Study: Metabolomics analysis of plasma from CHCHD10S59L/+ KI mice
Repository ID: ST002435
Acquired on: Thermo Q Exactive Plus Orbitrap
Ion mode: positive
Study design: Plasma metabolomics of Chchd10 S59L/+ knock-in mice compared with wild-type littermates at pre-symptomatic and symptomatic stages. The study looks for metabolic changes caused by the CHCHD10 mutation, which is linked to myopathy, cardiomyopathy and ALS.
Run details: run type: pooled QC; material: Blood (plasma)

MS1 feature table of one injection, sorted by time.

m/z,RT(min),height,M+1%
337.274,1.12,5.1e5,-
384.371,1.12,4.9e5,-
589.484,1.12,4.9e5,-
709.544,1.12,3.7e5,-
734.574,1.12,3.5e5,-
750.568,1.12,5.2e5,-
315.196,1.13,2.5e6,23
615.370,1.13,2.2e6,49
638.339,1.13,1.2e6,34
701.553,1.13,1.0e6,52
717.548,1.13,8.8e5,-
640.518,1.13,8.4e5,62
666.534,1.13,8.3e5,51
375.218,1.13,7.5e5,-
259.243,1.13,6.8e5,-
397.384,1.13,6.1e5,-
287.274,1.13,5.0e5,-
617.516,1.13,4.9e5,-
205.196,1.13,4.6e5,-
675.538,1.13,4.2e5,-
203.144,1.13,4.0e5,-
223.133,1.13,3.9e5,-
591.501,1.13,3.5e5,-
752.585,1.13,2.0e6,45
536.167,1.13,1.5e6,43
712.593,1.13,1.3e6,-
784.576,1.13,1.2e6,46
703.568,1.13,8.0e5,60
633.400,1.13,7.5e5,-
680.482,1.13,7.4e5,70
605.479,1.13,6.3e5,-
766.563,1.13,6.3e5,-
715.610,1.13,5.6e5,-
325.202,1.13,4.8e5,-
233.118,1.13,4.6e5,-
728.585,1.13,4.5e5,-
631.365,1.13,4.2e5,-
227.128,1.13,4.1e5,-
629.480,1.13,3.7e5,-
626.538,1.13,3.7e5,-
570.490,1.13,3.5e5,-
273.258,1.13,3.5e5,-
339.196,1.13,3.4e5,-
349.202,1.14,2.4e6,29
719.563,1.14,2.2e6,44
738.605,1.14,2.0e6,-
621.313,1.14,1.9e6,38
347.186,1.14,1.5e6,20
770.594,1.14,1.3e6,52
682.366,1.14,1.1e6,34
257.227,1.14,7.8e5,-
628.197,1.14,7.7e5,49
786.590,1.14,7.2e5,56
219.211,1.14,7.0e5,-
668.548,1.14,6.9e5,42
792.578,1.14,5.7e5,-
329.176,1.14,5.3e5,-
183.102,1.14,5.0e5,-
554.178,1.14,4.8e5,-
293.176,1.14,4.7e5,-
297.186,1.14,4.6e5,-
800.570,1.14,4.5e5,-
249.149,1.14,4.1e5,-
686.560,1.14,3.6e5,-
331.191,1.14,1.7e6,-
733.543,1.14,1.1e6,51
778.597,1.14,9.3e5,41
648.392,1.14,7.9e5,44
642.533,1.14,6.5e5,-
607.496,1.14,5.9e5,-
606.480,1.14,5.7e5,-
576.468,1.14,5.0e5,-
337.238,1.14,4.2e5,-
554.459,1.14,4.0e5,-
718.550,1.14,3.5e5,-
762.598,1.14,3.4e5,-
419.317,1.14,1.9e6,38
371.102,1.14,1.4e6,-
735.556,1.14,7.0e5,-
141.070,1.14,6.5e5,-
229.196,1.14,6.0e5,-
339.291,1.14,5.9e5,-
598.485,1.14,5.1e5,-
381.192,1.14,5.0e5,-
389.197,1.14,4.9e5,-
751.553,1.14,4.5e5,-
626.481,1.14,4.5e5,-
715.533,1.14,3.9e5,-
590.485,1.14,3.7e5,-
484.307,1.15,1.8e6,-
460.296,1.15,1.8e6,24
391.285,1.15,1.7e6,31
352.221,1.15,1.4e6,-
223.064,1.15,8.9e5,-
661.558,1.15,7.6e5,-
408.370,1.15,6.1e5,-
488.327,1.15,6.0e5,-
313.181,1.15,5.8e5,-
459.342,1.15,5.2e5,-
345.171,1.15,4.1e5,-
305.176,1.15,4.0e5,-
467.375,1.15,3.7e5,-
531.408,1.15,3.6e5,-
149.024,1.15,2.4e6,-
431.180,1.15,2.2e6,29
363.312,1.15,1.2e6,-
365.321,1.15,6.0e5,-
574.449,1.15,5.4e5,-
297.083,1.15,4.8e5,-
337.025,1.15,4.7e5,-
368.216,1.15,3.6e5,-
380.338,1.16,1.8e6,-
172.116,1.16,1.7e6,-
544.365,1.16,1.4e6,42
430.288,1.16,1.1e6,-
379.249,1.16,9.0e5,-
128.063,1.16,9.0e5,-
461.400,1.16,7.4e5,-
177.091,1.16,5.7e5,-
363.182,1.16,5.6e5,-
217.196,1.16,4.9e5,-
366.201,1.16,4.1e5,-
391.213,1.16,3.8e5,-
181.086,1.16,3.8e5,-
551.411,1.16,3.5e5,-
159.081,1.16,3.5e5,-
165.091,1.16,1.5e6,-
176.107,1.16,1.0e6,-
463.379,1.16,8.1e5,-
207.123,1.16,7.9e5,-
167.071,1.16,5.6e5,-
281.248,1.16,4.7e5,-
219.102,1.16,4.3e5,-
385.348,1.17,1.8e6,-
395.244,1.17,7.4e5,-
403.234,1.17,6.4e5,-
313.275,1.17,5.7e5,-
199.148,1.17,3.9e5,-
516.334,1.17,1.5e6,40
452.396,1.17,1.2e6,-
187.097,1.17,9.8e5,-
513.286,1.17,9.4e5,-
305.248,1.17,8.7e5,-
500.302,1.17,8.5e5,-
249.113,1.17,7.4e5,-
543.344,1.17,6.8e5,-
481.260,1.17,5.7e5,-
69.070,1.17,5.0e5,-
276.205,1.17,4.0e5,-
307.264,1.17,3.3e5,-
252.160,1.18,2.8e6,-
217.123,1.18,1.9e6,-
478.463,1.18,1.7e6,37
326.233,1.18,1.2e6,-
163.076,1.18,1.0e6,-
395.223,1.18,6.8e5,-
694.580,1.18,6.3e5,-
321.207,1.18,6.3e5,-
485.013,1.18,5.8e5,-
241.196,1.18,5.7e5,-
116.063,1.18,4.5e5,-
447.385,1.18,4.3e5,-
235.134,1.18,2.1e6,-
169.086,1.18,2.0e6,-
399.327,1.18,1.9e6,-
238.144,1.18,1.8e6,-
328.249,1.18,1.7e6,-
327.232,1.18,1.5e6,-
333.171,1.18,1.4e6,-
103.055,1.18,1.4e6,-
85.065,1.18,1.4e6,-
104.063,1.18,1.3e6,-
638.518,1.18,1.3e6,59
325.217,1.18,9.1e5,-
343.228,1.18,8.4e5,-
247.134,1.18,8.2e5,-
281.191,1.18,7.0e5,-
217.159,1.18,6.9e5,-
509.505,1.18,6.7e5,-
205.159,1.18,6.2e5,-
249.222,1.18,5.8e5,-
317.176,1.18,5.8e5,-
396.421,1.18,5.3e5,-
464.448,1.18,4.7e5,-
132.089,1.18,3.4e5,-
325.238,1.18,2.3e6,-
354.374,1.18,1.8e6,35
256.155,1.18,1.7e6,-
280.236,1.18,1.6e6,-
129.091,1.18,1.2e6,-
187.112,1.18,1.1e6,-
251.201,1.18,1.1e6,-
203.107,1.18,9.7e5,-
321.243,1.18,9.2e5,-
289.217,1.18,8.3e5,-
85.029,1.18,8.2e5,-
408.240,1.18,7.8e5,-
223.170,1.18,7.6e5,-
354.265,1.18,7.5e5,-
251.238,1.18,7.3e5,-
263.201,1.18,7.0e5,-
201.164,1.18,6.6e5,-
221.154,1.18,5.9e5,-
259.206,1.18,5.7e5,-
97.029,1.18,5.2e5,-
205.086,1.18,4.5e5,-
256.228,1.19,2.7e6,-
366.374,1.19,2.5e6,-
129.070,1.19,1.5e6,-
235.170,1.19,1.3e6,-
221.118,1.19,1.2e6,-
237.185,1.19,9.7e5,-
340.265,1.19,9.4e5,-
88.022,1.19,9.2e5,-
624.501,1.19,9.0e5,-
157.123,1.19,8.9e5,-
508.109,1.19,8.5e5,-
255.175,1.19,8.2e5,-
205.123,1.19,7.9e5,-
269.212,1.19,7.8e5,-
352.359,1.19,7.5e5,-
259.170,1.19,7.4e5,-
265.217,1.19,6.8e5,-
361.332,1.19,6.5e5,-
273.186,1.19,6.0e5,-
485.577,1.19,5.3e5,-
368.390,1.19,2.5e6,-
422.401,1.19,2.5e6,33
408.385,1.19,2.1e6,-
307.227,1.19,1.9e6,31
309.207,1.19,1.8e6,-
454.391,1.19,1.5e6,-
83.086,1.19,1.3e6,-
675.679,1.19,9.7e5,-
507.273,1.19,9.4e5,-
267.207,1.19,8.3e5,-
111.045,1.19,7.7e5,-
450.432,1.19,7.6e5,-
420.385,1.19,7.2e5,-
301.181,1.19,6.8e5,-
413.245,1.19,6.8e5,-
227.212,1.19,6.7e5,-
231.160,1.19,6.3e5,-
466.230,1.19,5.7e5,-
499.270,1.20,2.5e6,35
272.223,1.20,1.5e6,-
341.212,1.20,1.1e6,-
307.191,1.20,9.9e5,-
357.207,1.20,9.1e5,-
334.312,1.20,8.4e5,-
398.364,1.20,5.9e5,-
187.149,1.20,5.6e5,-
298.312,1.20,2.4e6,-
245.175,1.20,2.1e6,-
242.176,1.20,2.1e6,-
207.139,1.20,1.8e6,-
180.175,1.20,1.5e6,-
516.297,1.20,1.1e6,-
392.244,1.20,9.3e5,-
761.581,1.20,7.7e5,-
213.149,1.20,7.6e5,-
447.275,1.20,7.3e5,-
227.165,1.21,2.5e6,-
224.165,1.21,2.4e6,-
97.065,1.21,1.8e6,-
415.359,1.21,8.0e5,-
330.265,1.21,2.3e6,-
194.162,1.21,2.1e6,-
192.147,1.21,1.7e6,-
369.184,1.21,1.5e6,-
86.061,1.21,1.4e6,-
359.223,1.21,1.1e6,-
548.542,1.21,1.1e6,-
71.085,1.21,7.9e5,-
382.369,1.21,7.4e5,-
386.351,1.21,5.6e5,-
398.243,1.22,2.4e6,-
71.086,1.22,2.1e6,-
367.213,1.22,1.8e6,-
206.155,1.22,1.5e6,-
167.143,1.22,1.5e6,-
138.100,1.22,1.3e6,-
417.337,1.22,9.2e5,-
281.907,1.22,8.4e5,-
143.086,1.22,8.1e5,-
424.380,1.22,2.8e6,41
128.108,1.22,2.8e6,-
72.045,1.22,2.2e6,-
715.586,1.22,2.0e6,-
249.170,1.22,1.9e6,-
71.050,1.22,1.9e6,-
520.510,1.22,1.6e6,-
121.065,1.22,1.4e6,-
667.601,1.22,1.4e6,-
164.152,1.22,1.3e6,-
340.322,1.22,1.1e6,-
211.145,1.22,1.0e6,-
282.898,1.22,8.3e5,-
289.180,1.22,8.0e5,-
380.353,1.22,1.9e6,-
83.050,1.22,1.7e6,-
468.391,1.22,1.6e6,-
180.139,1.22,1.6e6,-
373.202,1.22,1.4e6,-
384.239,1.22,1.3e6,-
368.353,1.22,1.2e6,-
593.599,1.22,1.2e6,-
112.076,1.22,1.1e6,-
519.316,1.22,1.0e6,-
211.133,1.22,9.0e5,-
184.134,1.22,6.8e5,-
160.134,1.23,2.4e6,-
143.107,1.23,2.1e6,-
406.369,1.23,2.1e6,-
237.149,1.23,1.4e6,-
211.157,1.23,1.4e6,-
370.260,1.23,6.8e5,-
432.193,1.23,2.6e6,-
308.296,1.23,2.1e6,-
100.076,1.23,2.1e6,-
80.050,1.23,1.8e6,-
99.081,1.23,1.3e6,-
326.342,1.23,1.1e6,-
148.120,1.23,1.1e6,-
95.050,1.23,8.5e5,-
432.240,1.24,2.7e6,-
370.333,1.24,2.7e6,-
115.055,1.24,2.6e6,-
367.249,1.24,2.5e6,-
72.045,1.24,2.5e6,-
181.123,1.24,1.9e6,-
535.521,1.24,1.4e6,-
106.074,1.24,1.3e6,-
613.547,1.24,1.3e6,-
347.186,1.24,1.3e6,-
132.081,1.24,1.3e6,-
110.097,1.24,1.3e6,-
59.036,1.24,1.2e6,-
366.229,1.24,1.2e6,-
161.096,1.24,1.1e6,-
136.121,1.24,1.1e6,-
539.546,1.24,1.1e6,-
112.084,1.24,8.4e5,-
370.296,1.24,6.9e5,-
353.270,1.24,2.5e6,-
246.230,1.24,2.2e6,-
716.452,1.24,2.1e6,-
224.202,1.24,1.5e6,-
319.300,1.24,1.1e6,-
113.097,1.24,8.4e5,-
70.695,1.24,6.4e5,-
351.254,1.25,2.6e6,-
682.447,1.25,2.5e6,-
165.164,1.25,2.0e6,-
177.164,1.25,1.7e6,-
368.244,1.25,1.7e6,-
269.129,1.25,1.7e6,-
192.139,1.25,1.5e6,-
348.291,1.25,1.4e6,-
309.207,1.25,1.3e6,-
69.069,1.25,1.2e6,-
74.061,1.25,1.2e6,-
357.207,1.25,1.1e6,-
459.279,1.25,2.5e6,-
350.328,1.25,2.4e6,-
511.521,1.25,2.3e6,-
253.253,1.25,2.2e6,-
252.241,1.25,1.8e6,-
219.211,1.25,1.5e6,-
111.117,1.25,1.4e6,-
72.285,1.25,1.3e6,-
300.254,1.25,1.2e6,-
320.258,1.26,2.2e6,-
415.324,1.26,1.6e6,-
322.275,1.26,1.5e6,-
338.270,1.26,1.5e6,-
340.286,1.26,1.1e6,-
195.175,1.26,1.0e6,-
369.265,1.26,8.1e5,-
319.285,1.26,1.5e6,-
225.197,1.26,1.5e6,-
151.076,1.26,9.8e5,-
440.229,1.26,8.6e5,-
120.089,1.26,6.3e5,-
141.128,1.26,2.7e6,-
249.106,1.26,2.0e6,-
151.149,1.26,2.0e6,-
512.417,1.26,1.4e6,-
326.270,1.26,1.1e6,-
254.076,1.26,8.3e5,-
264.234,1.26,7.9e5,-
82.074,1.26,7.5e5,-
609.522,1.27,2.3e6,-
146.060,1.27,2.2e6,-
591.511,1.27,2.0e6,-
300.291,1.27,1.9e6,-
179.180,1.27,1.5e6,-
224.084,1.27,1.4e6,-
378.162,1.27,1.3e6,-
300.262,1.27,1.1e6,-
